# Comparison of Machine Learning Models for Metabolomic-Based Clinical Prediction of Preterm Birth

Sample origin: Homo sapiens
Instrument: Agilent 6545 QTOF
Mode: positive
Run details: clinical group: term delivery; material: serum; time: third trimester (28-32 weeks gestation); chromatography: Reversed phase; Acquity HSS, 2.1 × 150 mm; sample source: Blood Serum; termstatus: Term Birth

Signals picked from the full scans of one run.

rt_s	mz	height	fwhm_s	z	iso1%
310	157.133	5.2e3	4	1	10
310	179.115	1.1e3	3	-	-
310	256.165	8.8e2	3	-	-
311	287.145	3.1e3	10	-	-
311	163.549	1.3e3	3	-	-
311	313.125	1.0e3	5	-	-
311	143.035	8.8e2	4	-	-
312	165.102	4.8e3	3	1	10
312	240.120	3.6e3	4	-	-
312	406.215	3.2e3	4	2	30
312	403.738	1.4e3	3	2	52
312	164.104	4.8e3	3	-	-
312	187.084	4.3e3	3	-	-
312	224.125	1.8e3	4	-	-
312	131.085	1.4e3	4	-	-
312	226.968	9.8e2	7	-	-
312	267.156	2.5e3	3	-	-
312	567.297	1.5e3	5	2	52
313	405.208	3.7e3	8	-	-
313	249.078	2.0e3	3	1	14
313	553.317	1.6e3	5	1	29
313	267.994	2.6e3	6	-	-
313	249.132	2.0e3	3	-	-
313	188.084	1.9e3	3	-	-
313	430.299	2.2e3	8	-	-
313	135.044	1.5e3	3	-	-
313	263.124	1.5e3	4	-	-
313	107.512	1.2e3	3	-	-
314	167.106	2.8e3	4	-	-
314	194.117	1.2e3	4	-	-
314	185.117	1.1e3	3	-	-
314	202.143	9.5e2	3	-	-
314	217.106	5.1e3	4	1	10
314	173.080	1.6e3	4	-	-
314	208.130	1.4e3	4	-	-
315	207.158	4.7e3	10	1	12
315	255.120	4.7e3	7	1	13
315	291.111	3.1e3	11	-	-
315	295.150	2.7e3	12	-	-
315	123.057	1.7e3	10	-	-
315	312.143	1.4e3	4	-	-
315	324.169	9.8e2	4	-	-
315	403.192	1.3e3	4	-	-
315	243.119	3.5e3	5	1	13
315	725.743	1.6e3	5	2	77
316	130.123	2.4e3	4	-	-
316	731.756	1.5e3	5	2	80
316	283.114	2.9e3	4	1	15
316	728.748	1.7e3	5	2	84
316	316.172	1.7e3	5	-	-
316	425.752	1.1e3	4	2	57
316	491.490	8.9e2	5	3	96
316	428.229	1.5e3	4	2	41
316	589.310	1.2e3	6	2	60
316	736.732	1.1e3	5	-	-
316	739.739	9.3e2	5	2	81
317	318.195	1.8e3	9	-	-
317	292.174	1.0e3	4	-	-
317	321.130	5.7e3	7	1	15
318	353.119	1.6e3	3	-	-
318	227.089	1.5e3	4	-	-
318	305.135	1.3e3	5	-	-
318	383.202	1.2e3	5	-	-
318	180.138	9.1e2	4	-	-
318	597.343	9.6e2	5	1	36
319	239.126	2.4e3	5	1	18
319	611.323	1.3e3	5	-	-
320	327.140	2.5e3	4	1	18
320	287.124	1.6e3	4	-	-
320	449.234	2.9e3	7	-	-
320	450.240	2.1e3	4	2	35
320	474.325	1.9e3	7	-	-
320	186.148	1.3e3	4	-	-
320	447.764	1.1e3	3	2	44
320	275.088	9.0e2	5	-	-
321	267.156	6.7e3	4	1	15
321	223.093	4.4e3	7	-	-
321	231.023	2.0e3	3	-	-
321	236.125	9.5e2	4	-	-
322	171.049	1.4e3	4	-	-
322	320.169	8.9e2	3	-	-
322	227.125	6.2e3	5	1	12
322	245.114	3.4e3	3	1	16
322	293.135	2.3e3	9	-	-
322	265.104	1.2e3	8	-	-
322	205.122	1.1e3	4	-	-
322	633.336	1.0e3	5	2	53
323	209.048	1.8e3	11	-	-
323	272.147	1.0e3	3	-	-
323	215.065	4.7e3	11	1	11
323	153.090	1.9e3	11	-	-
323	174.185	1.7e3	3	-	-
324	447.218	1.4e3	3	1	25
324	194.086	2.8e3	12	-	-
324	280.175	2.5e3	3	1	20
324	277.140	1.5e3	8	-	-
324	472.255	1.4e3	3	-	-
325	219.098	6.3e3	4	1	13
325	223.130	3.4e3	4	-	-
325	197.117	2.7e3	3	-	-
325	263.148	2.3e3	3	1	13
325	113.059	1.5e3	4	-	-
325	331.171	2.0e3	11	-	-
326	638.723	6.0e3	4	2	62
326	619.750	4.7e3	4	2	60
326	197.078	3.4e3	3	-	-
326	630.741	2.2e3	4	2	67
326	219.060	1.4e3	4	-	-
326	649.713	8.9e2	3	2	54
326	237.109	3.1e3	7	1	13
326	369.150	2.1e3	3	1	20
326	641.731	1.3e3	3	2	39
326	127.538	1.1e3	3	-	-
326	359.202	9.3e2	11	-	-
326	518.351	1.3e3	6	1	28
327	247.092	1.3e3	10	-	-
327	254.138	1.0e3	4	-	-
327	523.307	6.2e3	7	1	19
327	209.114	6.0e3	4	1	15
327	355.135	1.2e3	6	-	-
327	107.070	1.1e3	4	-	-
327	163.133	6.6e3	3	1	10
327	241.203	5.5e3	4	2	29
327	493.260	2.1e3	7	-	-
327	324.170	1.7e3	4	-	-
327	223.169	1.3e3	3	-	-
328	221.078	2.0e3	5	-	-
328	279.119	2.0e3	10	1	19
328	494.266	1.4e3	4	2	48
328	241.104	6.0e3	4	1	11
328	191.115	1.5e3	7	-	-
329	282.205	1.5e3	4	-	-
329	287.145	2.7e3	4	1	16
329	224.134	9.1e2	4	-	-
330	123.080	3.7e3	4	1	13
330	284.219	9.3e2	4	-	-
330	262.237	5.6e3	3	1	14
330	400.289	2.1e3	9	-	-
330	125.096	1.5e3	5	-	-
330	213.049	1.3e3	3	-	-
330	134.546	6.4e3	4	-	-
330	291.179	2.6e3	3	1	17
330	259.119	1.4e3	3	-	-
330	95.086	1.2e3	5	-	-
330	235.093	1.1e3	15	-	-
330	249.145	9.7e2	4	-	-
330	135.048	9.5e2	4	-	-
331	171.102	3.0e3	4	1	13
331	227.125	2.8e3	5	1	14
331	415.162	2.7e3	3	1	17
331	125.541	2.5e3	4	-	-
331	421.179	2.0e3	2	1	18
331	284.056	1.7e3	4	-	-
331	165.067	1.6e3	3	2	24
331	283.049	1.3e3	4	-	-
331	208.085	3.7e3	3	2	21
331	180.033	2.3e3	4	-	-
331	268.084	2.2e3	4	-	-
331	309.166	2.1e3	7	1	18
331	335.143	1.8e3	3	1	22
331	491.244	1.5e3	3	1	25
331	516.281	1.0e3	3	2	53
331	139.006	3.2e3	4	-	-
331	216.195	1.7e3	3	-	-
332	309.130	2.6e3	4	1	17
332	567.333	3.7e3	6	1	27
332	233.138	3.6e3	4	1	14
332	277.101	3.0e3	5	-	-
332	156.560	2.0e3	4	2	18
333	215.127	6.3e3	4	1	10
333	271.151	4.1e3	12	-	-
333	375.197	2.4e3	9	1	30
333	537.286	1.4e3	7	-	-
334	538.292	1.0e3	4	-	-
334	268.151	1.1e3	3	-	-
335	329.156	1.9e3	13	-	-
335	101.059	1.6e3	8	-	-
335	231.169	1.2e3	5	-	-
335	183.101	9.3e2	6	-	-
335	160.991	5.2e3	4	1	6
335	241.104	4.9e3	4	-	-
335	202.017	2.9e3	3	1	11
335	235.153	2.0e3	6	-	-
335	217.989	1.7e3	3	-	-
335	283.151	1.5e3	12	-	-
335	403.228	1.0e3	9	-	-
335	234.993	8.8e2	4	-	-
335	208.034	1.9e3	3	-	-
335	206.114	1.5e3	3	-	-
336	247.057	1.5e3	3	-	-
336	236.113	1.1e3	4	-	-
336	331.150	3.2e3	3	1	17
336	267.120	3.1e3	12	1	17
336	197.115	2.0e3	6	-	-
337	244.154	1.2e3	9	-	-
337	221.078	3.6e3	4	1	11
337	285.166	2.4e3	3	-	-
337	535.270	9.3e2	4	-	-
338	444.315	2.6e3	8	-	-
338	237.145	2.3e3	4	-	-
338	186.221	1.4e3	4	-	-
338	216.159	1.0e3	3	-	-
338	188.000	9.6e2	4	-	-
338	211.064	8.9e2	6	-	-
338	173.117	6.7e3	3	-	-
338	131.001	2.8e3	4	-	-
338	271.114	2.7e3	5	-	-
338	611.359	2.2e3	7	-	-
338	210.102	1.9e3	3	2	27
338	126.549	1.6e3	5	-	-
338	172.028	1.3e3	4	-	-
338	217.081	5.5e3	6	1	11
338	167.118	3.8e3	5	1	11
338	275.079	3.4e3	3	1	16
338	238.141	2.8e3	3	-	-
338	135.554	2.4e3	3	-	-
338	99.080	1.4e3	4	-	-
339	109.101	2.5e3	6	1	11
339	307.150	2.4e3	7	-	-
339	155.106	1.4e3	8	-	-
339	127.112	1.3e3	4	-	-
339	174.127	1.9e3	20	-	-
339	208.130	1.5e3	8	-	-
339	337.124	1.1e3	4	-	-
339	265.140	2.8e3	6	1	15
339	581.312	9.4e2	7	-	-
339	204.101	9.0e2	3	-	-
340	416.314	2.2e3	3	1	32
340	419.223	3.1e3	8	1	25
340	303.119	1.3e3	4	-	-
340	213.110	2.3e3	7	-	-
340	191.031	1.0e3	4	-	-
341	234.111	1.7e3	4	-	-
341	235.130	1.4e3	4	-	-
341	177.089	1.9e3	6	-	-
341	150.055	1.0e3	3	-	-
342	198.148	5.5e3	4	1	11
342	488.341	2.3e3	8	-	-
342	205.083	2.3e3	10	1	11
342	233.200	1.2e3	5	-	-
342	339.186	1.2e3	6	-	-
342	447.255	9.4e2	8	-	-
342	655.385	9.3e2	7	-	-
342	275.124	8.9e2	4	-	-
343	475.206	1.1e3	4	-	-
343	267.156	1.7e3	4	-	-
343	224.185	2.3e3	3	-	-
343	199.094	9.5e2	15	-	-
343	423.197	9.3e2	3	-	-
344	232.093	2.7e3	4	1	13
344	176.070	1.2e3	3	-	-
344	192.065	1.2e3	3	-	-
345	139.111	1.1e3	6	-	-
345	463.249	2.7e3	8	1	26
345	250.141	2.1e3	4	-	-
345	228.159	1.5e3	3	-	-
346	253.140	2.6e3	4	-	-
346	299.145	1.3e3	9	-	-
346	245.174	1.5e3	4	-	-
346	361.202	1.2e3	6	-	-
347	309.226	3.8e3	7	1	17
347	355.125	3.2e3	3	1	18
347	251.088	2.1e3	9	1	18
347	301.117	1.5e3	3	-	-
347	155.046	1.5e3	3	-	-
347	241.140	1.4e3	14	-	-
347	98.984	6.2e3	3	-	-
347	210.112	5.1e3	3	1	12
347	393.178	2.2e3	5	1	21
347	174.091	2.1e3	6	2	21
347	240.092	1.2e3	13	-	-
347	227.125	1.1e3	9	-	-
347	257.099	9.6e2	18	-	-
348	343.135	2.1e3	3	-	-
348	246.094	9.0e2	3	-	-
348	300.216	1.5e3	3	-	-
348	238.141	3.2e3	4	-	-
348	309.129	1.5e3	5	1	18
348	301.161	1.5e3	12	-	-
349	421.221	1.4e3	3	-	-
349	532.367	1.8e3	8	1	31
349	169.086	1.1e3	8	-	-
349	207.098	6.0e3	8	1	10
349	206.115	1.7e3	3	-	-
349	189.105	1.7e3	4	-	-
349	327.176	1.5e3	5	-	-
349	274.140	9.5e2	4	-	-
350	269.098	2.5e3	5	-	-
350	287.145	1.8e3	11	1	16
350	188.000	3.7e3	4	1	10
350	292.069	3.5e3	5	1	13
350	235.092	2.7e3	6	-	-
350	281.097	2.6e3	4	1	13
350	161.064	1.9e3	6	-	-
350	136.056	1.8e3	5	-	-
350	229.078	1.4e3	4	-	-
350	86.517	1.0e3	4	-	-
351	99.080	6.7e3	4	-	-
351	71.085	2.8e3	4	-	-
351	482.189	2.6e3	3	1	18
351	434.158	2.6e3	2	1	29
351	191.127	2.5e3	3	-	-
351	247.086	2.1e3	3	-	-
351	218.087	1.9e3	3	2	24
351	405.206	1.7e3	3	1	19
351	345.187	1.5e3	10	-	-
351	290.044	1.5e3	5	-	-
351	202.112	1.4e3	3	2	33
351	291.051	1.3e3	4	-	-
351	212.098	1.2e3	3	-	-
351	291.119	1.0e3	5	-	-
351	112.990	1.0e3	5	-	-
351	156.067	9.5e2	5	-	-
351	297.169	9.3e2	3	-	-
351	425.211	9.1e2	3	-	-
351	172.028	4.7e3	5	1	9
351	237.109	2.4e3	6	1	20
351	295.114	2.1e3	4	1	16
351	343.066	1.9e3	4	-	-
351	155.038	1.5e3	4	-	-
351	297.061	1.1e3	4	-	-
352	203.066	3.8e3	3	1	12
352	267.120	3.1e3	5	1	12
352	507.276	2.2e3	9	1	22
352	576.393	1.3e3	7	1	29
352	351.134	1.1e3	4	-	-
352	329.192	5.7e3	6	1	16
352	430.330	1.5e3	3	1	28
353	581.349	6.5e3	7	1	23
353	245.114	1.1e3	5	-	-
353	239.124	6.7e3	6	-	-
353	241.104	5.9e3	4	1	11
353	265.103	1.6e3	4	-	-
354	259.151	2.0e3	3	-	-
354	84.538	9.1e2	3	-	-
354	105.051	2.4e3	4	-	-
354	179.598	1.2e3	3	-	-
354	214.075	1.4e3	3	-	-
355	363.271	1.7e3	2	1	26
355	551.302	1.7e3	9	-	-
356	355.125	1.9e3	3	1	19
356	279.155	1.4e3	15	-	-
356	273.166	4.9e3	4	1	12
357	179.104	4.4e3	4	1	12
357	211.095	1.6e3	8	-	-
357	105.033	1.2e3	4	-	-
357	149.059	3.6e3	4	1	16
357	251.161	9.4e2	4	-	-
357	625.375	4.0e3	7	1	28
358	115.998	2.0e3	4	-	-
358	414.304	1.2e3	9	-	-
358	620.419	9.2e2	6	-	-
358	327.176	2.1e3	4	1	17
358	177.091	1.3e3	4	-	-
358	136.511	9.2e2	3	-	-
359	139.111	2.7e3	4	-	-
359	157.122	1.4e3	4	-	-
359	195.099	4.2e3	4	-	-
359	219.098	1.8e3	8	-	-
359	343.172	1.3e3	7	-	-
359	217.081	1.1e3	13	-	-
359	262.141	1.0e3	4	-	-
359	189.138	8.8e2	4	-	-
360	271.148	4.1e3	12	-	-
360	144.138	1.5e3	4	-	-
360	209.078	1.3e3	5	-	-
360	243.156	2.8e3	6	1	16
360	337.124	2.1e3	4	1	18
360	669.401	1.8e3	8	1	37
361	346.195	1.8e3	7	2	36
361	595.328	1.3e3	8	1	29
361	295.150	2.1e3	8	1	24
361	283.114	1.2e3	7	-	-
362	257.135	1.3e3	8	-	-
362	149.023	2.5e3	3	-	-
362	295.189	9.3e2	3	-	-
363	458.331	1.7e3	9	-	-
363	123.080	1.6e3	7	-	-
364	111.080	2.9e3	4	-	-
364	167.106	1.4e3	4	-	-
364	639.354	9.5e2	8	-	-
365	235.130	2.9e3	10	-	-
365	368.208	2.0e3	8	2	35
365	313.161	2.6e3	7	-	-
365	261.108	1.6e3	5	-	-
365	177.148	9.6e2	4	-	-
365	163.567	5.7e3	4	2	14
365	143.054	3.3e3	4	-	-
365	223.093	2.5e3	5	-	-
365	537.262	1.2e3	3	-	-
365	331.106	9.5e2	4	-	-
366	317.192	2.2e3	3	1	21
366	215.059	1.3e3	3	-	-
366	266.129	9.3e2	1	-	-
366	249.109	5.1e3	4	1	11
366	236.126	1.9e3	4	-	-
366	144.138	1.0e3	3	-	-
366	387.198	1.1e3	5	-	-
367	289.140	1.2e3	5	-	-
367	502.357	2.1e3	9	-	-
